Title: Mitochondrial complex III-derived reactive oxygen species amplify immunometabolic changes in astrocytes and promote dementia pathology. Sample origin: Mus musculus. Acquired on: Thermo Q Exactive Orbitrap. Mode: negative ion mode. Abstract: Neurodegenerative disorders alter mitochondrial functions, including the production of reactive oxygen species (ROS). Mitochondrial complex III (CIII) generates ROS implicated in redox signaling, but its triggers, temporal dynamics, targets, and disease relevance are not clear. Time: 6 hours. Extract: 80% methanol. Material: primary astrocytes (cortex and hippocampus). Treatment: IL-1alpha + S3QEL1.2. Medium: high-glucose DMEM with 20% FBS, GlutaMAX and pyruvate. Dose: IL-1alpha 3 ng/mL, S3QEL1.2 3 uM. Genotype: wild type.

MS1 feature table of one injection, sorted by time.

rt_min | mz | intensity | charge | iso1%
12.06 | 346.054 | 2.8e5 | - | -
12.06 | 351.047 | 1.7e5 | - | -
12.06 | 373.029 | 1.5e5 | - | -
12.06 | 313.044 | 9.2e4 | - | -
12.06 | 175.038 | 9.0e4 | - | -
12.06 | 158.952 | 9.0e4 | - | -
12.06 | 250.973 | 6.9e4 | - | -
12.06 | 80.975 | 6.4e4 | - | -
12.06 | 210.016 | 5.5e4 | - | -
12.06 | 252.988 | 4.8e4 | - | -
12.06 | 285.018 | 3.9e4 | - | -
12.06 | 466.167 | 3.2e4 | - | -
12.06 | 140.072 | 2.8e4 | - | -
12.06 | 149.994 | 2.5e4 | - | -
12.08 | 253.050 | 2.4e5 | - | -
12.08 | 267.989 | 1.2e5 | - | -
12.08 | 562.083 | 8.2e4 | - | -
12.08 | 584.066 | 8.1e4 | - | -
12.08 | 328.950 | 7.0e4 | - | -
12.08 | 593.078 | 6.2e4 | - | -
12.08 | 319.037 | 4.7e4 | - | -
12.08 | 338.109 | 4.5e4 | - | -
12.08 | 155.010 | 3.4e4 | - | -
12.08 | 269.985 | 2.6e4 | - | -
12.11 | 288.006 | 2.0e5 | - | -
12.11 | 291.083 | 1.3e5 | - | -
12.11 | 289.995 | 1.3e5 | - | -
12.11 | 259.022 | 1.3e5 | - | -
12.11 | 211.026 | 1.2e5 | - | -
12.11 | 329.987 | 1.1e5 | - | -
12.11 | 517.112 | 9.4e4 | - | -
12.11 | 158.910 | 7.8e4 | - | -
12.11 | 676.065 | 5.2e4 | - | -
12.11 | 541.024 | 5.0e4 | - | -
12.11 | 309.954 | 4.7e4 | - | -
12.11 | 432.095 | 4.2e4 | - | -
12.11 | 236.929 | 3.7e4 | - | -
12.11 | 132.868 | 3.1e4 | - | -
12.11 | 114.028 | 2.8e4 | - | -
12.11 | 110.036 | 2.4e4 | - | -
12.13 | 443.046 | 3.5e5 | 1 | 7
12.13 | 632.100 | 3.4e5 | 1 | 16
12.13 | 120.981 | 3.1e5 | - | -
12.13 | 637.058 | 1.6e5 | - | -
12.13 | 654.083 | 1.5e5 | - | -
12.13 | 292.019 | 1.0e5 | - | -
12.13 | 508.012 | 8.7e4 | - | -
12.13 | 504.000 | 7.7e4 | - | -
12.13 | 843.135 | 7.4e4 | - | -
12.13 | 865.117 | 6.4e4 | - | -
12.13 | 311.977 | 4.8e4 | - | -
12.13 | 465.028 | 4.8e4 | - | -
12.13 | 501.030 | 4.7e4 | - | -
12.13 | 848.092 | 4.7e4 | - | -
12.13 | 367.972 | 4.5e4 | - | -
12.13 | 201.017 | 4.5e4 | - | -
12.13 | 247.984 | 3.6e4 | - | -
12.13 | 459.020 | 3.4e4 | - | -
12.13 | 730.076 | 3.1e4 | - | -
12.13 | 185.118 | 2.9e4 | - | -
12.15 | 519.041 | 1.3e5 | - | -
12.15 | 314.013 | 7.3e4 | - | -
12.15 | 323.028 | 7.2e4 | - | -
12.15 | 419.053 | 7.0e4 | - | -
12.15 | 659.040 | 6.3e4 | - | -
12.15 | 387.071 | 4.9e4 | - | -
12.15 | 351.969 | 4.9e4 | - | -
12.15 | 481.031 | 4.2e4 | - | -
12.15 | 370.054 | 3.8e4 | - | -
12.15 | 374.022 | 3.6e4 | - | -
12.15 | 150.056 | 2.7e4 | - | -
12.17 | 177.040 | 3.5e5 | - | -
12.17 | 261.072 | 1.1e5 | - | -
12.17 | 154.928 | 8.5e4 | - | -
12.17 | 184.001 | 7.6e4 | - | -
12.17 | 448.004 | 5.4e4 | - | -
12.17 | 87.045 | 5.2e4 | - | -
12.17 | 824.176 | 5.1e4 | - | -
12.17 | 92.025 | 2.6e4 | - | -
12.19 | 341.004 | 1.5e5 | - | -
12.19 | 243.027 | 1.0e5 | - | -
12.19 | 269.941 | 7.3e4 | - | -
12.19 | 150.002 | 2.8e4 | - | -
12.19 | 148.044 | 2.4e4 | - | -
12.21 | 380.026 | 9.1e4 | - | -
12.21 | 257.034 | 9.0e4 | - | -
12.21 | 344.039 | 8.8e4 | - | -
12.21 | 322.044 | 5.9e4 | - | -
12.23 | 324.945 | 2.0e5 | - | -
12.23 | 839.092 | 1.5e5 | 1 | 32
12.23 | 228.957 | 1.3e5 | - | -
12.23 | 817.110 | 1.1e5 | 1 | 25
12.23 | 362.032 | 7.1e4 | - | -
12.23 | 335.157 | 6.4e4 | - | -
12.23 | 127.004 | 6.1e4 | - | -
12.23 | 331.043 | 5.8e4 | - | -
12.23 | 476.074 | 5.5e4 | - | -
12.23 | 201.052 | 5.4e4 | - | -
12.23 | 342.956 | 5.2e4 | - | -
12.23 | 195.041 | 4.6e4 | - | -
